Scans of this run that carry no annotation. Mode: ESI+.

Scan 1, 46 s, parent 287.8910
282.886 (100)  264.873 (51)  208.880 (42)  202.873 (39)  246.864 (39)  226.892 (37)  232.859 (30)  248.906 (26)  141.062 (21)  201.863 (20)  127.972 (19)  145.040 (19)  84.941 (18)  196.890 (18)  207.884 (18)  161.878 (17)  254.909 (17)  267.901 (16)

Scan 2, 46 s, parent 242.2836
242.287 (100)  115.979 (37)  229.888 (31)  86.101 (30)  198.992 (26)  206.090 (25)  127.974 (25)  178.983 (24)  159.967 (24)  158.962 (23)  218.995 (23)  131.974 (21)  130.962 (21)  175.024 (21)  124.078 (19)  205.198 (19)  99.050 (19)  236.885 (18)

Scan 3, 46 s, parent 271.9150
248.906 (100)  266.909 (81)  185.009 (73)  127.045 (66)  167.128 (58)  235.099 (57)  135.117 (54)  245.035 (52)  262.108 (52)  124.992 (51)  226.058 (51)  211.008 (50)  231.032 (49)  229.030 (49)  247.032 (47)  170.987 (44)  207.110 (44)  253.050 (44)

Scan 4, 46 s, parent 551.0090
337.104 (100)  526.997 (46)  115.962 (42)  239.090 (42)  365.132 (38)  527.479 (31)  525.984 (25)  337.163 (24)  505.992 (23)  275.975 (23)  353.084 (22)  417.071 (22)  538.521 (21)  167.936 (21)  210.099 (20)  434.098 (19)  219.970 (19)  489.028 (19)

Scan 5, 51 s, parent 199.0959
199.095 (100)  181.122 (32)  182.090 (32)  99.047 (31)  121.102 (30)  178.077 (29)  124.051 (27)  167.058 (27)  181.082 (27)  121.082 (26)  132.022 (26)  141.055 (26)  91.042 (26)  182.039 (25)  123.048 (25)  137.067 (25)  112.046 (24)  158.960 (24)

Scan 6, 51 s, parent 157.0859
157.084 (100)  139.076 (42)  111.079 (31)  97.068 (28)  145.059 (18)  139.123 (18)  113.061 (17)  137.028 (15)  121.110 (15)  115.111 (15)  141.096 (15)  113.877 (14)  138.070 (14)  117.093 (13)  97.996 (12)  95.100 (12)  125.020 (12)  128.077 (12)

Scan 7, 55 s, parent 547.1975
337.108 (100)  338.112 (23)  233.080 (13)  365.139 (12)  333.086 (11)  291.097 (10)  202.980 (10)  149.054 (10)  371.072 (10)  313.167 (9)  385.111 (9)  125.058 (9)  185.014 (9)  258.167 (9)  234.085 (9)  198.051 (9)  348.087 (9)  221.044 (9)

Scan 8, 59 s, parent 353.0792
181.084 (100)  195.063 (76)  163.059 (53)  95.061 (51)  209.083 (50)  200.917 (48)  100.119 (46)  226.112 (43)  89.061 (42)  293.094 (42)  253.129 (41)  196.953 (40)  238.074 (39)  351.180 (39)  114.088 (38)  183.119 (38)  99.084 (38)  190.053 (38)

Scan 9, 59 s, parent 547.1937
337.105 (100)  338.109 (47)  205.095 (16)  381.068 (14)  233.080 (12)  111.078 (12)  170.091 (11)  526.977 (11)  264.103 (11)  183.121 (11)  229.008 (11)  369.108 (11)  345.159 (11)  189.084 (11)  199.062 (11)  185.052 (10)  333.064 (10)  444.124 (10)

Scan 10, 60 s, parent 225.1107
225.109 (100)  189.112 (26)  202.060 (21)  191.071 (20)  123.078 (19)  192.034 (19)  114.107 (18)  213.045 (18)  111.117 (17)  206.078 (16)  87.044 (16)  191.118 (15)  141.951 (15)  105.034 (15)  149.060 (15)  162.060 (15)  107.048 (14)  119.084 (14)

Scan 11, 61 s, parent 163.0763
163.079 (100)  105.033 (69)  106.041 (44)  155.106 (40)  147.065 (39)  140.081 (37)  111.040 (29)  146.064 (29)  140.025 (27)  131.976 (12)

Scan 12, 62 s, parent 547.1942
337.108 (100)  338.106 (61)  233.080 (32)  482.123 (16)  247.030 (14)  205.100 (14)  273.072 (14)  259.040 (14)  458.134 (14)  329.136 (13)  367.252 (13)  420.993 (13)  384.088 (13)  318.125 (12)  217.083 (12)  365.125 (12)  183.108 (12)  526.999 (12)

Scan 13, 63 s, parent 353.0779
267.126 (100)  152.102 (93)  265.174 (83)  171.065 (78)  217.072 (78)  231.029 (77)  171.111 (76)  339.213 (76)  145.857 (74)  261.107 (73)  269.073 (72)  206.101 (71)  298.167 (71)  247.039 (67)  103.036 (66)  257.107 (66)  333.202 (63)  188.077 (62)

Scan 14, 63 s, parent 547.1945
337.107 (100)  233.080 (26)  338.113 (24)  350.655 (14)  369.123 (14)  253.104 (13)  205.113 (12)  85.883 (12)  234.078 (12)  233.122 (11)  151.072 (11)  394.005 (10)  545.153 (10)  105.044 (9)  167.068 (9)  532.242 (9)  239.032 (9)  188.074 (9)

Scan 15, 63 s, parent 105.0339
105.032 (100)  84.957 (5)

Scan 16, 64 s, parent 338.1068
338.110 (100)  183.102 (37)  181.083 (22)  114.090 (22)  209.083 (17)  336.264 (16)  192.222 (14)  253.037 (14)  85.066 (14)  211.091 (13)  285.191 (13)  301.005 (13)  165.052 (13)  182.012 (13)  301.091 (13)  245.028 (12)  309.106 (12)  321.208 (12)

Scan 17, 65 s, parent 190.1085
173.084 (100)  137.065 (91)  155.069 (56)  168.038 (46)  127.083 (41)  178.021 (40)  156.113 (39)  153.090 (38)  172.072 (35)  175.092 (34)  144.000 (34)  167.968 (34)  173.117 (34)  171.106 (32)  174.078 (32)  138.077 (31)  149.962 (31)  93.083 (31)

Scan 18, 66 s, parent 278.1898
278.187 (100)  191.081 (74)  268.069 (74)  205.084 (50)  232.057 (48)  105.073 (45)  133.105 (45)  254.142 (43)  117.067 (40)  207.100 (40)  91.059 (39)  167.115 (39)  195.060 (39)  95.047 (39)  178.077 (39)  201.061 (38)  222.189 (37)  241.148 (37)

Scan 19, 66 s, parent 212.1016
149.060 (100)  105.034 (43)  167.074 (29)  150.065 (25)  165.059 (23)  195.103 (23)  151.041 (18)  125.061 (17)  195.065 (15)  125.990 (15)  151.068 (14)  105.056 (13)  109.048 (11)  177.052 (11)  201.058 (11)  204.066 (11)  135.039 (10)  99.064 (10)

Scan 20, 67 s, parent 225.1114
225.108 (100)  207.093 (30)  79.114 (19)  206.036 (19)  202.131 (19)  151.082 (18)  153.050 (18)  167.141 (18)  109.028 (17)  165.093 (17)  192.090 (17)  143.071 (17)  179.074 (17)  99.082 (16)  149.063 (16)  193.097 (16)  217.084 (16)  207.150 (16)

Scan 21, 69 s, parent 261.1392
132.101 (100)  198.119 (92)  199.062 (80)  225.151 (71)  245.102 (71)  180.091 (71)  181.119 (67)  149.096 (65)  242.055 (65)  215.035 (64)  228.098 (61)  96.089 (58)  145.100 (58)  158.980 (58)  207.142 (58)  163.112 (57)  192.961 (57)  243.236 (57)

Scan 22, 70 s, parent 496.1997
337.106 (100)  185.082 (30)  338.110 (17)  337.172 (15)  337.258 (13)  233.067 (11)  181.050 (10)  186.092 (10)  187.029 (9)  338.372 (9)  125.057 (9)  235.092 (9)  115.957 (8)  220.058 (8)  281.105 (8)  281.144 (8)  312.109 (8)  97.040 (8)

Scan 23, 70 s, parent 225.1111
225.111 (100)  151.114 (71)  207.136 (67)  211.097 (53)  126.103 (50)  127.114 (50)  194.128 (48)  180.070 (48)  114.090 (47)  208.110 (47)  145.888 (46)  193.113 (44)  203.056 (44)  126.067 (43)  90.069 (42)  127.083 (41)  107.085 (40)  121.030 (39)

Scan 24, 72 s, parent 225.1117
225.115 (100)  125.094 (33)  216.092 (32)  206.067 (29)  183.140 (29)  159.831 (28)  123.077 (28)  159.969 (27)  214.013 (27)  141.052 (25)  157.041 (24)  209.078 (24)  181.128 (23)  203.096 (23)  209.141 (23)  121.117 (22)  145.102 (22)  169.056 (21)

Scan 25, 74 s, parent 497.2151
337.104 (100)  185.082 (84)  338.108 (33)  299.155 (27)  281.101 (23)  186.086 (22)  347.126 (21)  317.129 (21)  295.121 (20)  240.124 (20)  279.068 (19)  184.072 (17)  233.076 (17)  316.101 (17)  209.079 (17)  96.870 (16)  239.133 (16)  252.096 (16)

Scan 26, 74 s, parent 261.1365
261.135 (100)  95.047 (49)  180.094 (32)  205.988 (30)  218.148 (30)  109.063 (27)  171.106 (27)  152.068 (26)  228.125 (26)  205.070 (25)  167.071 (25)  207.144 (24)  220.143 (24)  151.114 (23)  155.069 (23)  189.079 (23)  243.035 (23)  98.977 (23)

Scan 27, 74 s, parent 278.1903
278.189 (100)  233.128 (73)  91.056 (53)  117.080 (49)  118.117 (48)  229.072 (47)  166.085 (45)  219.086 (45)  219.118 (44)  179.090 (44)  243.117 (44)  109.100 (42)  269.073 (42)  232.073 (41)  147.079 (39)  195.052 (39)  256.076 (39)  155.029 (38)

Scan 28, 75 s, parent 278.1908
243.132 (100)  171.100 (81)  191.097 (78)  204.100 (74)  177.158 (68)  259.110 (67)  271.108 (67)  220.093 (66)  99.045 (65)  207.133 (65)  247.068 (65)  268.077 (62)  192.035 (58)  216.042 (57)  107.091 (55)  248.109 (52)  207.093 (51)  205.127 (50)

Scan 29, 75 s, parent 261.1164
261.113 (100)  245.172 (75)  207.134 (50)  227.123 (45)  196.242 (42)  259.113 (41)  180.075 (40)  121.069 (39)  227.089 (39)  125.094 (38)  222.103 (38)  95.051 (38)  197.118 (38)  105.034 (37)  193.057 (37)  165.119 (36)  167.107 (35)  209.080 (35)

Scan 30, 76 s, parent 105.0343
105.035 (100)  90.024 (39)  86.963 (32)  81.058 (8)

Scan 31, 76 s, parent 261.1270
209.083 (100)  149.087 (92)  165.083 (90)  150.060 (82)  185.081 (82)  225.112 (82)  201.075 (78)  191.105 (77)  207.142 (77)  251.087 (77)  109.069 (76)  115.075 (76)  227.126 (76)  97.062 (74)  95.104 (73)  86.112 (72)  167.112 (72)  189.117 (71)

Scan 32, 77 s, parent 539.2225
337.107 (100)  149.063 (64)  225.112 (44)  338.112 (40)  235.025 (28)  265.048 (26)  91.960 (26)  336.061 (26)  247.093 (25)  339.104 (25)  269.004 (24)  365.168 (24)  253.107 (23)  262.079 (22)  210.904 (22)  363.043 (22)  95.047 (21)  195.071 (21)

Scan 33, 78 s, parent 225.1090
225.109 (100)  185.104 (18)  110.120 (16)  87.046 (15)  179.036 (14)  212.067 (14)  119.054 (14)  120.084 (14)  97.065 (13)  99.038 (13)  109.109 (13)  127.114 (13)  155.071 (13)  111.078 (12)  137.097 (12)  203.079 (12)  156.118 (12)  105.037 (12)

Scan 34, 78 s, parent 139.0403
139.036 (100)  97.066 (97)  85.036 (54)  111.041 (52)  121.028 (51)  125.029 (50)  114.107 (50)  112.079 (47)  116.970 (47)  121.102 (47)  122.036 (46)  93.035 (44)  95.049 (42)  80.949 (41)  99.026 (41)  123.037 (41)  91.114 (32)

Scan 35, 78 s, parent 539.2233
337.103 (100)  225.115 (25)  338.109 (20)  467.104 (15)  192.139 (12)  224.113 (11)  404.480 (11)  251.125 (11)  227.087 (10)  317.108 (10)  471.057 (10)  225.144 (10)  153.021 (9)  369.106 (9)  506.265 (9)  224.152 (9)  383.096 (9)  353.180 (9)

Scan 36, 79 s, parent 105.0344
105.035 (100)  104.067 (30)  105.070 (29)  104.109 (7)

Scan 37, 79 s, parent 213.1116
195.105 (100)  150.065 (86)  195.061 (60)  152.041 (59)  185.020 (56)  97.099 (55)  106.035 (55)  105.029 (52)  201.073 (52)  149.063 (52)  155.111 (52)  176.043 (52)  162.013 (49)  82.037 (47)  89.055 (46)  151.075 (46)  178.118 (44)  190.833 (43)

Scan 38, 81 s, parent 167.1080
167.104 (100)  110.064 (62)  149.124 (59)  149.962 (58)  146.054 (49)  93.067 (48)  97.072 (48)  139.135 (48)  111.042 (46)  151.097 (46)  107.089 (45)  135.950 (45)  105.058 (44)  156.066 (43)  123.079 (42)  149.062 (42)  81.074 (41)  105.034 (41)

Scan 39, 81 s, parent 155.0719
109.100 (100)  137.029 (86)  155.070 (81)  111.075 (73)  81.073 (62)  137.064 (55)  141.958 (52)  125.029 (51)  126.105 (48)  127.081 (45)  137.105 (43)  109.067 (43)  91.063 (42)  112.113 (40)  138.058 (35)  91.861 (33)  112.084 (33)  119.095 (28)

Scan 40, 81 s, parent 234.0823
199.094 (100)  158.054 (71)  157.093 (66)  159.060 (66)  215.052 (66)  171.106 (65)  135.088 (59)  98.042 (59)  101.063 (54)  111.048 (53)  101.049 (52)  105.042 (52)  163.115 (52)  183.078 (52)  211.066 (50)  111.082 (50)  173.135 (50)  201.095 (49)

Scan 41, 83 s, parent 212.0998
149.060 (100)  105.035 (28)  150.067 (15)  195.133 (13)  107.932 (8)  163.077 (8)  162.005 (7)  135.112 (7)  149.136 (7)  190.973 (7)  142.893 (7)  119.015 (7)  195.088 (6)  106.051 (6)  179.010 (6)  135.050 (6)  167.075 (6)  133.096 (6)

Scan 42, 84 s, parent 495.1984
337.103 (100)  338.115 (38)  185.084 (35)  281.103 (15)  338.090 (13)  321.239 (13)  263.100 (13)  187.089 (11)  347.136 (11)  178.959 (11)  173.151 (11)  227.090 (11)  243.058 (11)  317.125 (10)  166.071 (10)  149.053 (10)  209.083 (10)  225.112 (10)

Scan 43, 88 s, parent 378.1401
199.060 (100)  181.050 (45)  155.072 (40)  223.092 (35)  209.034 (27)  127.041 (23)  85.025 (23)  180.087 (23)  253.148 (23)  150.062 (22)  145.063 (22)  250.096 (21)  180.120 (21)  151.077 (20)  183.996 (20)  376.124 (20)  176.125 (20)  181.087 (20)

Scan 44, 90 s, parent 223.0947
223.092 (100)  191.140 (28)  201.099 (19)  183.067 (18)  205.124 (18)  207.101 (18)  113.056 (18)  199.031 (18)  160.966 (17)  183.100 (17)  205.004 (17)  163.079 (17)  101.059 (16)  215.937 (16)  122.053 (16)  153.137 (15)  195.113 (15)  97.029 (14)

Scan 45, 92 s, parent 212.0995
149.061 (100)  105.033 (51)  150.064 (28)  107.086 (11)  106.037 (11)  123.077 (8)  195.108 (8)  85.031 (8)  167.035 (7)  189.033 (7)  201.064 (7)  175.116 (7)  85.922 (6)  125.983 (6)  149.138 (6)  96.050 (6)  197.093 (6)  175.145 (6)

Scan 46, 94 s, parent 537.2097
337.104 (100)  338.110 (31)  225.110 (19)  365.125 (13)  273.135 (12)  325.206 (12)  223.061 (11)  309.113 (11)  269.027 (11)  274.056 (10)  190.110 (10)  237.118 (10)  191.099 (10)  243.112 (10)  353.068 (10)  365.157 (10)  339.114 (10)  337.163 (9)

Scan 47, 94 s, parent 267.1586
267.156 (100)  231.147 (69)  208.090 (56)  220.008 (56)  221.085 (56)  251.159 (52)  189.077 (48)  205.067 (48)  222.050 (47)  155.151 (46)  94.038 (45)  249.215 (44)  213.037 (44)  99.042 (42)  226.010 (42)  83.050 (41)  183.049 (41)  233.142 (40)

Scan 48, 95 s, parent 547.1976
337.106 (100)  338.116 (41)  233.080 (17)  127.038 (11)  315.129 (11)  276.196 (10)  369.111 (10)  105.034 (10)  365.141 (10)  339.110 (9)  391.131 (9)  367.119 (9)  149.061 (9)  221.012 (9)  374.008 (9)  313.075 (9)  378.117 (9)  220.170 (8)

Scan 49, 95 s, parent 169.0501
169.047 (100)  125.061 (39)  151.075 (38)  110.031 (35)  93.077 (31)  161.062 (31)  126.030 (30)  150.075 (28)  109.102 (27)  141.057 (26)  101.025 (24)  132.059 (23)  139.978 (23)  113.069 (22)  109.064 (22)  128.035 (22)  151.039 (22)  110.066 (21)

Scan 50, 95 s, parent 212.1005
149.060 (100)  105.035 (34)  106.037 (15)  193.084 (13)  195.100 (13)  153.093 (12)  149.095 (10)  82.938 (9)  101.023 (9)  97.064 (9)  150.061 (8)  109.034 (8)  135.045 (8)  165.124 (8)  195.041 (8)  150.080 (8)  199.031 (8)  105.058 (7)

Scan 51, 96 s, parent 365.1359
365.139 (100)  233.074 (30)  233.094 (26)  185.087 (21)  282.085 (19)  209.081 (19)  167.069 (19)  156.101 (18)  115.077 (18)  183.100 (18)  246.831 (18)  85.027 (17)  321.114 (17)  120.083 (16)  111.044 (16)  248.097 (15)  224.093 (15)  232.083 (15)

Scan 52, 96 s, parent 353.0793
353.077 (100)  105.071 (61)  127.083 (61)  319.056 (58)  197.073 (56)  277.016 (56)  268.090 (55)  179.013 (53)  181.084 (53)  221.083 (51)  234.046 (50)  136.062 (49)  191.090 (47)  209.104 (46)  307.118 (46)  316.161 (46)  149.105 (45)  176.080 (45)

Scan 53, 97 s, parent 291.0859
239.174 (100)  139.041 (95)  217.087 (83)  139.060 (82)  144.963 (78)  183.095 (78)  164.030 (76)  289.090 (76)  260.091 (75)  169.043 (71)  123.043 (69)  228.973 (69)  185.080 (68)  133.043 (67)  130.090 (64)  183.138 (62)  275.190 (62)  181.088 (60)

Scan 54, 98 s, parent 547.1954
337.104 (100)  338.118 (23)  339.112 (13)  233.078 (9)  298.133 (6)  343.276 (6)  234.124 (6)  261.065 (6)  287.112 (6)  336.255 (6)  365.058 (6)  305.114 (5)  270.128 (5)  235.092 (5)  262.144 (5)  333.091 (5)  242.075 (5)  434.082 (5)

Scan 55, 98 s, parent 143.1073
143.111 (100)  84.959 (92)  125.065 (69)  125.094 (55)  121.963 (47)  107.083 (47)  115.069 (43)  116.076 (42)  125.994 (42)  109.099 (38)  102.093 (37)  84.972 (36)  97.063 (36)  107.116 (12)

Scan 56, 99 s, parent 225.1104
225.111 (100)  207.142 (48)  143.076 (34)  189.128 (29)  149.065 (29)  207.073 (29)  109.105 (28)  133.104 (27)  99.048 (26)  133.036 (25)  163.072 (24)  185.061 (24)  129.956 (24)  161.054 (24)  183.100 (24)  95.086 (23)  171.119 (23)  203.065 (23)

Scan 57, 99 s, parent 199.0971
181.088 (100)  140.074 (93)  95.052 (83)  123.081 (82)  183.135 (81)  183.100 (81)  167.043 (75)  163.070 (73)  99.044 (70)  153.107 (68)  109.102 (67)  166.060 (67)  99.068 (65)  145.107 (62)  181.042 (61)  190.076 (61)  153.090 (58)  176.067 (58)

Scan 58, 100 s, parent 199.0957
183.105 (100)  91.055 (95)  181.088 (92)  99.044 (91)  135.082 (90)  181.120 (78)  155.069 (66)  157.088 (59)  189.035 (55)  111.079 (54)  102.088 (50)  151.116 (50)  153.088 (47)  162.103 (47)  95.051 (46)  111.044 (46)  175.058 (46)  141.088 (44)

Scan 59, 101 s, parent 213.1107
105.034 (100)  150.062 (85)  106.044 (65)  111.040 (60)  166.057 (53)  179.092 (53)  113.094 (51)  195.163 (51)  151.073 (50)  123.079 (49)  166.091 (49)  189.101 (49)  156.819 (47)  155.108 (47)  171.070 (47)  140.046 (46)  149.093 (46)  196.101 (46)

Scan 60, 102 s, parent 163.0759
163.074 (100)  144.000 (58)  160.057 (29)  105.034 (27)  84.972 (27)  129.054 (27)  107.046 (26)  122.025 (26)  127.082 (23)  145.090 (21)  156.038 (21)  125.985 (21)  117.063 (20)  105.052 (20)  133.932 (20)  99.082 (19)  148.988 (19)  122.058 (18)

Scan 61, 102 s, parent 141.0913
141.090 (100)  95.087 (49)  97.066 (44)  129.040 (40)  122.025 (30)  88.999 (27)  99.080 (26)  97.965 (26)  113.094 (26)  96.089 (25)  125.025 (24)  81.067 (23)  123.079 (23)  123.965 (23)

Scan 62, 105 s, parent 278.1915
191.089 (100)  137.098 (79)  268.066 (78)  149.091 (70)  150.099 (69)  216.098 (67)  173.115 (63)  139.069 (60)  219.115 (59)  143.109 (58)  259.048 (58)  106.045 (58)  207.136 (58)  111.046 (57)  234.091 (56)  223.058 (55)  259.078 (55)  166.981 (53)

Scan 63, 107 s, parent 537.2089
337.106 (100)  338.109 (26)  225.111 (14)  223.092 (10)  224.102 (8)  339.103 (7)  259.053 (7)  126.928 (6)  185.088 (6)  267.062 (6)  317.055 (6)  339.158 (6)  385.146 (6)  472.201 (5)  319.158 (5)  323.144 (5)  297.130 (5)  337.027 (5)

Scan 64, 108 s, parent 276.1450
162.042 (100)  116.039 (77)  276.145 (71)  267.077 (45)  243.184 (43)  130.054 (42)  179.108 (41)  117.078 (39)  202.123 (39)  221.089 (39)  199.101 (39)  191.095 (38)  197.122 (37)  133.066 (36)  155.076 (35)  257.104 (35)  97.068 (34)  204.086 (34)

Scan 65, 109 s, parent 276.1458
162.040 (100)  167.113 (99)  116.038 (78)  241.107 (76)  276.145 (74)  230.139 (63)  241.143 (46)  204.091 (45)  188.075 (43)  169.139 (42)  271.191 (42)  203.071 (41)  206.902 (41)  219.054 (41)  227.121 (41)  269.087 (41)  169.079 (40)  239.054 (40)

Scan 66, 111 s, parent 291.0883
291.087 (100)  165.055 (72)  139.043 (71)  147.048 (64)  139.084 (62)  130.054 (51)  237.110 (51)  207.067 (50)  129.832 (46)  140.051 (44)  123.042 (42)  167.074 (42)  151.058 (41)  268.005 (40)  231.066 (39)  275.160 (39)  229.115 (37)  99.082 (35)

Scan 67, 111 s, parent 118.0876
118.087 (100)  82.015 (25)  99.945 (18)  99.042 (12)

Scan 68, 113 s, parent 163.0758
163.075 (100)  145.099 (35)  153.011 (35)  84.080 (30)  160.062 (30)  85.027 (29)  109.030 (29)  135.103 (29)  130.045 (28)  121.062 (28)  140.006 (25)  117.039 (24)  144.072 (22)  105.036 (21)  126.099 (20)  121.106 (16)  160.082 (6)

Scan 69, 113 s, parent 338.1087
338.106 (100)  99.044 (36)  243.878 (35)  106.055 (30)  168.072 (30)  123.043 (29)  321.143 (28)  105.030 (27)  300.179 (27)  220.161 (27)  269.331 (27)  119.087 (26)  189.167 (26)  320.983 (26)  321.171 (26)  278.076 (25)  336.280 (25)  322.152 (25)

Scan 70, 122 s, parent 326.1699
326.168 (100)  262.160 (30)  280.164 (30)  185.098 (21)  281.185 (18)  213.092 (17)  227.084 (16)  247.146 (16)  154.063 (16)  277.052 (16)  185.077 (15)  324.232 (15)  117.069 (15)  133.084 (15)  155.066 (14)  285.003 (14)  125.063 (13)  156.080 (13)

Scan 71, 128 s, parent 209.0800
209.079 (100)  149.061 (32)  105.031 (24)  178.070 (14)  99.045 (13)  153.089 (12)  123.076 (11)  98.928 (11)  137.893 (11)  160.055 (10)  95.996 (9)  139.086 (9)  197.076 (9)  79.054 (8)  95.050 (8)  131.042 (8)  163.112 (8)  121.099 (8)

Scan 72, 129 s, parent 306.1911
270.175 (100)  149.135 (72)  252.161 (66)  185.078 (60)  118.087 (53)  204.078 (46)  179.097 (45)  213.151 (45)  291.099 (44)  206.065 (44)  99.047 (43)  243.125 (43)  105.050 (41)  271.158 (40)  146.066 (40)  291.138 (40)  109.065 (39)  195.146 (39)

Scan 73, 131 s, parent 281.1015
262.144 (100)  268.067 (87)  185.079 (83)  259.067 (81)  111.084 (77)  123.043 (72)  159.120 (71)  179.082 (65)  202.043 (58)  271.085 (58)  221.108 (56)  95.084 (54)  141.062 (54)  114.060 (53)  247.134 (53)  167.063 (51)  170.065 (51)  187.048 (51)

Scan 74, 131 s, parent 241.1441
177.093 (100)  197.131 (99)  95.082 (98)  163.104 (87)  241.143 (85)  196.069 (66)  221.094 (66)  223.096 (66)  147.087 (65)  193.042 (65)  115.078 (64)  149.092 (63)  183.040 (63)  187.114 (63)  205.155 (62)  165.087 (61)  99.082 (60)  181.087 (58)

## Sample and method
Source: Homo sapiens
Mass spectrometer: maXis
Preparation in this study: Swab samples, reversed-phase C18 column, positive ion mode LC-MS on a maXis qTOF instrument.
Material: swab, ear
Method: C18 column, positive mode, maXis
Data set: Surferbiome Morocco
Keywords: surferbiome, americangut
